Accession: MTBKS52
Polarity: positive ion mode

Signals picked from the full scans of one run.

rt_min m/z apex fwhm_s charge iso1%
15.42 636.588 4.8e1 5 - -
15.42 622.585 4.1e1 3 - -
15.42 684.596 1.7e1 5 - -
15.42 137.963 1.5e1 5 - -
15.43 165.991 4.7e1 9 - -
15.43 142.992 3.6e1 6 - -
15.43 610.574 3.4e1 5 - -
15.43 624.608 3.3e1 6 - -
15.43 591.229 1.6e1 3 - -
15.44 554.519 5.0e1 6 - -
15.44 733.394 5.0e1 6 - -
15.44 534.465 4.8e1 4 - -
15.44 634.579 4.2e1 12 - -
15.44 241.880 3.1e1 12 - -
15.44 521.451 2.5e1 5 - -
15.45 182.966 8.3e1 13 - -
15.45 383.255 6.4e1 6 - -
15.45 526.499 5.2e1 5 - -
15.45 582.552 4.7e1 30 - -
15.45 644.579 3.5e1 7 - -
15.45 567.532 3.1e1 2 - -
15.45 453.752 2.8e1 5 - -
15.46 566.519 6.5e1 7 - -
15.46 383.261 5.7e1 6 - -
15.46 608.567 5.3e1 4 - -
15.46 662.614 3.2e1 5 - -
15.46 638.617 3.0e1 6 - -
15.46 549.493 2.4e1 3 - -
15.46 480.434 1.8e1 8 - -
15.47 539.509 3.2e1 14 - -
15.47 581.538 2.7e1 7 - -
15.47 611.580 1.9e1 2 - -
15.47 555.538 1.8e1 3 - -
15.47 163.988 1.6e1 4 - -
15.48 578.525 6.4e1 14 1 49
15.48 552.518 6.3e1 7 - -
15.48 538.493 6.2e1 6 - -
15.48 548.476 4.9e1 5 - -
15.48 596.568 4.3e1 3 - -
15.48 602.528 4.3e1 7 - -
15.48 546.463 3.2e1 6 - -
15.48 511.472 2.3e1 4 - -
15.48 552.509 6.7e1 4 - -
15.48 536.489 6.0e1 7 - -
15.48 620.575 5.6e1 10 - -
15.48 730.376 4.4e1 4 1 42
15.48 650.606 3.8e1 17 - -
15.48 520.459 3.5e1 12 - -
15.48 603.516 2.6e1 3 - -
15.48 628.540 2.3e1 3 - -
15.49 508.446 3.8e1 3 - -
15.49 614.522 2.8e1 12 - -
15.49 704.651 1.7e1 3 - -
15.49 447.230 1.7e1 8 - -
15.49 677.600 1.6e1 6 - -
15.50 562.501 5.8e1 4 - -
15.51 423.289 8.1e1 4 - -
15.51 334.299 6.2e1 5 - -
15.51 580.544 5.4e1 4 - -
15.51 632.570 4.8e1 5 - -
15.51 495.261 3.5e1 3 - -
15.51 463.271 3.5e1 4 - -
15.51 591.514 2.8e1 4 - -
15.51 572.475 2.4e1 4 - -
15.51 513.494 1.7e1 4 - -
15.52 638.597 3.8e1 7 - -
15.52 658.583 3.4e1 7 1 44
15.52 644.567 2.8e1 9 - -
15.52 110.522 1.5e1 5 - -
15.53 243.878 5.8e1 12 - -
15.53 574.492 4.8e1 3 - -
15.53 560.471 4.2e1 16 - -
15.53 582.567 3.8e1 4 - -
15.53 565.511 3.6e1 9 - -
15.53 563.507 3.4e1 6 - -
15.53 676.629 3.2e1 8 - -
15.53 100.967 2.4e1 5 - -
15.53 938.527 2.3e1 5 - -
15.53 541.520 2.1e1 9 - -
15.53 626.524 2.0e1 3 - -
15.53 492.422 2.9e1 3 - -
15.53 672.585 2.9e1 7 - -
15.53 558.450 2.1e1 3 - -
15.53 615.519 1.9e1 8 - -
15.53 480.421 1.8e1 6 - -
15.54 536.480 6.8e1 13 - -
15.54 782.509 5.9e1 35 - -
15.54 636.595 4.6e1 7 - -
15.54 522.467 4.3e1 5 - -
15.54 498.463 3.5e1 6 - -
15.54 677.622 1.6e1 4 - -
15.55 535.474 2.4e1 9 - -
15.55 561.484 2.4e1 7 - -
15.55 497.468 1.9e1 7 - -
15.56 602.516 4.1e1 6 - -
15.56 520.449 3.8e1 6 - -
15.56 284.904 3.0e1 14 - -
15.56 684.601 1.8e1 3 - -
15.57 532.457 2.7e1 6 - -
15.57 625.615 1.7e1 3 - -
